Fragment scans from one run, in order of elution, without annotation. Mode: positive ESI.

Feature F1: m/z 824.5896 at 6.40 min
# MZ,Abund
184.072,0.20
625.521,0.03
639.562,0.14
683.558,0.09
766.575,1.00
767.575,0.02

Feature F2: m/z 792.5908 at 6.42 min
# MZ,Abund
184.073,0.27
605.551,0.01
606.556,0.02
607.558,0.12
651.536,0.66
652.545,0.02
734.571,0.39
792.584,1.00

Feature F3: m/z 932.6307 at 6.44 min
# MZ,Abund
655.566,1.00
734.563,0.04
915.599,0.13
932.620,0.16

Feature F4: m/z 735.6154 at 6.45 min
# MZ,Abund
86.098,0.05
125.000,0.11
166.062,0.02
184.072,1.00
184.857,0.07
184.961,0.06
185.075,0.43
478.332,0.03
479.334,0.04
496.341,0.04
497.344,0.07
552.507,0.03
733.229,0.22

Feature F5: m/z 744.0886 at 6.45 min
# MZ,Abund
184.073,1.00
601.520,0.04
602.522,0.16
603.527,0.40
734.571,0.12
735.573,0.19
736.573,0.11
742.215,0.03

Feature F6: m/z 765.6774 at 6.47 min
# MZ,Abund
184.073,0.18
339.290,0.06
579.532,0.12
580.539,1.00
624.507,0.03
625.520,0.67
765.672,0.21

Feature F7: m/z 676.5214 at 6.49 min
# MZ,Abund
266.279,0.02
281.280,0.01
285.243,0.02
286.246,0.03
287.250,0.02
311.259,0.10
312.263,0.17
313.265,0.14
314.278,0.01
315.280,0.01
364.257,0.06
365.264,0.08
366.267,0.06
390.267,0.01
391.275,0.01
392.283,0.01
435.279,0.02
533.492,0.02
535.507,0.39
616.158,0.02
616.182,0.02
658.511,0.03
676.519,1.00

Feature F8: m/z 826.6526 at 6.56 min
# MZ,Abund
184.073,0.53
287.234,0.03
295.243,0.03
313.249,0.04
602.529,0.03
605.548,0.04
627.533,0.29
641.555,0.26
685.578,1.00
686.561,0.03
768.598,0.22

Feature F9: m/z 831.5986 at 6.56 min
# MZ,Abund
162.028,0.04
184.072,0.20
219.170,0.03
225.096,0.10
490.271,1.00
607.496,0.10
607.521,0.03
656.571,0.03
730.502,0.10
730.524,0.09
730.550,0.05
744.598,0.39
761.586,0.05
761.607,0.09
771.492,0.13
773.500,0.05
817.474,0.03

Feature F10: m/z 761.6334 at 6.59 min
# MZ,Abund
86.097,0.04
125.000,0.10
184.072,1.00
184.856,0.03
184.961,0.06
185.074,0.39
496.338,0.03
497.342,0.04
505.345,0.02
523.355,0.02
578.522,0.03
759.158,0.23

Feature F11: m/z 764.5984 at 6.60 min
# MZ,Abund
184.073,0.11
185.076,0.05
186.077,0.05
187.080,0.01
579.534,0.24
623.518,0.01
762.163,0.01
764.595,1.00

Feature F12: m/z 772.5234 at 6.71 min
# MZ,Abund
164.007,0.02
184.073,0.23
185.076,0.05
186.076,0.02
463.218,0.01
489.234,0.01
603.540,0.06
609.531,0.03
629.537,0.03
630.552,0.02
631.521,0.18
632.506,0.01
649.518,0.02
729.485,0.27
772.532,1.00

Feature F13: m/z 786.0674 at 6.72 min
# MZ,Abund
86.098,0.04
125.000,0.09
166.063,0.02
184.073,1.00
184.856,0.03
184.962,0.06
185.168,0.04
504.345,0.07
522.358,0.09
603.538,0.04
784.093,0.23

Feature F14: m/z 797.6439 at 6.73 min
# MZ,Abund
184.073,1.00
185.076,0.12
186.075,0.04
577.522,0.03
625.530,0.12
656.585,0.07
749.515,0.12
750.511,0.04
786.604,0.85
786.658,0.03
787.609,0.28

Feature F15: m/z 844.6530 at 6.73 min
# MZ,Abund
184.073,0.12
786.601,1.00
787.606,0.03
844.651,0.26

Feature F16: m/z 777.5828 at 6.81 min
# MZ,Abund
184.072,0.15
185.077,0.05
186.077,0.04
203.177,0.02
292.299,0.02
361.273,0.36
362.277,0.38
387.290,0.82
388.293,1.00
389.306,0.03
390.277,0.49
391.280,0.41
416.291,0.28
417.296,0.27
465.315,0.02
484.279,0.03
485.284,0.04
510.299,0.05
511.299,0.08
578.518,0.02
592.558,0.04
635.535,0.05
636.545,0.88
637.550,0.03
719.572,0.17
759.552,0.11
775.080,0.03

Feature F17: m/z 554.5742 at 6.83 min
# MZ,Abund
252.267,0.03
264.268,0.37
268.324,0.03
280.321,0.33
282.277,0.04
298.333,0.04
506.552,0.02
518.548,0.10
536.563,1.00
554.573,0.26

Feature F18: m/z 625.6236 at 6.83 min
# MZ,Abund
59.060,0.04
88.112,0.29
264.270,0.18
313.268,0.04
384.151,0.02
439.199,0.02
439.223,0.02
440.199,0.05
495.282,0.12
496.232,0.06
496.274,0.36
502.505,0.05
520.515,0.22
538.510,0.12
552.326,0.18
552.347,0.13
553.323,0.02
558.488,0.05
591.498,0.08
607.505,0.04
608.393,1.00
625.624,0.62

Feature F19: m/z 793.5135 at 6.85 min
# MZ,Abund
651.536,0.12
652.537,1.00

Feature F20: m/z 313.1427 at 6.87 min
# MZ,Abund
65.046,0.02
91.055,0.62
121.030,0.03
149.023,1.00
205.084,0.26
313.147,0.23

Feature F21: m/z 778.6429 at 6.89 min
# MZ,Abund
184.073,0.14
362.274,0.03
363.284,0.03
364.260,0.04
365.262,0.05
366.268,0.03
387.289,0.02
388.295,0.04
389.298,0.03
391.282,0.02
413.308,0.07
414.309,0.11
415.312,0.10
417.294,0.03
593.562,0.05
637.555,1.00
638.564,0.02
720.590,0.82

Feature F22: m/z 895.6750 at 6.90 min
# MZ,Abund
184.071,0.41
185.069,0.02
185.080,0.05
618.600,0.03
653.540,0.03
653.568,0.20
654.563,0.06
655.546,0.06
754.571,0.05
769.546,0.05
794.558,0.08
794.582,0.10
794.603,0.05
796.621,0.03
796.648,0.07
808.557,0.04
808.646,0.05
812.603,0.10
812.627,0.03
812.655,0.12
813.510,0.03
824.673,0.02
824.709,0.09
835.510,0.04
836.614,0.03
836.645,0.04
837.529,0.03
837.621,1.00
837.656,0.12
838.637,0.12
838.683,0.02
877.681,0.04
878.695,0.02

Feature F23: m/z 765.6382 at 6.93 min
# MZ,Abund
184.073,0.20
185.077,0.04
293.284,0.03
361.274,0.13
362.278,0.15
378.276,0.44
379.281,0.32
387.291,0.77
388.293,1.00
389.304,0.04
390.309,0.03
404.293,0.10
405.295,0.09
510.297,0.04
511.302,0.08
579.535,0.07
580.538,0.75
623.537,0.04
624.543,0.67
625.532,0.07
747.550,0.08

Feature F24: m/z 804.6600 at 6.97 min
# MZ,Abund
184.073,0.13
619.563,0.04
746.606,1.00
804.651,0.17

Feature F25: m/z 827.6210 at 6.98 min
# MZ,Abund
184.072,0.99
341.307,0.07
342.310,0.05
603.534,1.00
627.540,0.18
628.537,0.75
642.587,0.61
643.580,0.05
647.608,0.05
677.542,0.05
726.531,0.09
726.562,0.07
768.560,0.20
768.596,0.06
769.522,0.06
769.559,0.45
809.650,0.05
825.037,0.06

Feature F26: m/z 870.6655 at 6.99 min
# MZ,Abund
184.073,0.16
685.603,0.10
812.617,0.99
870.660,1.00

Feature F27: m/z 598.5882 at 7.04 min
# MZ,Abund
59.065,0.17
311.263,0.10
327.300,0.03
369.360,0.08
598.585,1.00

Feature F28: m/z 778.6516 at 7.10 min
# MZ,Abund
292.300,0.03
364.262,0.10
385.275,0.15
386.278,0.28
387.282,0.20
389.306,1.00
390.279,0.57
392.293,0.10
393.296,0.15
394.299,0.08
415.322,0.28
464.314,0.02
512.315,0.10
637.555,0.59
760.563,0.08
776.085,0.02

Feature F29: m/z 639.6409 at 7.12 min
# MZ,Abund
88.112,0.38
264.269,0.04
264.283,0.01
336.192,0.01
453.124,0.01
454.114,0.01
509.189,0.01
510.180,0.06
510.302,0.03
534.500,0.03
534.525,0.18
552.534,0.04
552.556,0.07
566.257,0.06
604.550,0.01
620.334,0.01
621.314,0.01
621.583,0.02
622.312,0.30
622.407,0.03
622.451,0.01
622.586,0.02
639.639,1.00

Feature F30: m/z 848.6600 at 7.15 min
# MZ,Abund
184.073,0.16
185.076,0.01
789.619,0.08
790.624,0.63
848.657,1.00

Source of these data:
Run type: pooled QC
Method: QTOF positive mode
Dataset: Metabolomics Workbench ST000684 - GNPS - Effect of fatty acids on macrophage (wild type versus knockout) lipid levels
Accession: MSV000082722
